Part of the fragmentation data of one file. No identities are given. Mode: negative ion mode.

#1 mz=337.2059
337.2073  100
96.9601  80
102.9488  34
146.9387  32
190.9283  10
79.9571  6
58.9585  3
69.9636  3

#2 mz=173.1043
131.0825  100

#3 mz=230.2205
230.2207  100
132.8677  83
175.9419  56
142.9441  44
129.9359  39
187.9417  34
99.9259  32
100.9335  25
84.9387  24
85.9461  20

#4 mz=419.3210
230.2213  100
71.7499  80
78.6847  54
121.1741  52
59.6333  49
319.6346  49
293.2975  48
199.8873  46
219.4424  46
67.4309  45

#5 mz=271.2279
59.0134  100
69.7552  4

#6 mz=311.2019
149.0973  100
311.2021  45

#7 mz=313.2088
150.1008  100
313.2086  91
149.0974  43
128.0195  2
115.0765  2
60.9078  2
234.8495  2

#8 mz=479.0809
323.0197  100
70.0322  92
169.0160  90
253.2174  54
149.0094  24
283.2651  19
78.9590  19
224.0692  17
450.4614  14
87.9253  14

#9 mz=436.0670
400.0906  100
436.0677  88
125.8735  12
385.0668  9
152.9960  7
78.9590  4

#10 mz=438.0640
438.0652  100
400.0914  49
402.0880  46
68.9845  36
127.8702  5
387.0621  2
387.0723  2
385.0701  2
400.0478  2
228.9140  1

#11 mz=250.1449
250.1452  100
70.3409  1
70.0566  1

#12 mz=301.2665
59.0135  100
301.2653  61
61.0176  13
113.0774  12

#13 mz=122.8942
71.7715  100
75.3676  76
119.1629  70
69.5910  69
71.2582  67

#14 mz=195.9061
103.9203  100
160.8425  24
61.9880  10
149.9129  9

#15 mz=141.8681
141.8681  100
68.9578  2
69.0079  2
70.0413  2
69.0812  1
70.9734  1
70.0555  1

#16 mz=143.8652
143.8652  100
100.9335  5
70.0444  4
100.9533  3
70.0359  3
69.9431  3
70.0563  2
56.9633  1

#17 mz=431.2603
415.2291  100
431.2611  74
411.2556  21
341.2114  17
395.2223  7
337.2342  6
387.1974  4
269.0818  4
345.9629  4
346.9595  4

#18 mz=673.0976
323.0196  100
98.9721  67
169.0273  35
343.0252  25
96.9763  20
341.0305  13
324.0208  12
189.0332  9
152.9843  8
321.0244  6

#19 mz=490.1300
218.8744  100
454.1544  27
490.1309  26
200.8640  26
69.9809  10
457.1404  2

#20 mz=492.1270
220.8715  100
456.1494  62
492.1288  60
218.8747  57
202.8613  29
454.1548  14
200.8637  13
98.9265  7
400.1605  7
457.4896  6

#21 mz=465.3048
96.9601  100
465.3074  57
68.9427  11
68.9483  3

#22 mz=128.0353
128.0354  100
69.9835  63
118.0578  10

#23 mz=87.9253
87.9254  100
69.0695  78
69.9804  27
60.9926  10
55.9378  6

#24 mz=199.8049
162.8389  100
164.8360  93
199.8048  74

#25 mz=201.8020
164.8360  100
201.8020  49
166.8331  30

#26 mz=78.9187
78.9187  100
69.4398  2

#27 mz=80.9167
80.9167  100

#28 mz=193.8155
158.8466  100
193.8153  37
75.0084  4
96.9695  3

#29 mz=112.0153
70.2821  100
76.0993  17
57.7610  17
102.9951  16
70.8357  15

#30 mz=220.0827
70.0250  100
71.7462  95
75.5982  93
80.0716  82
81.5338  77
70.6805  71
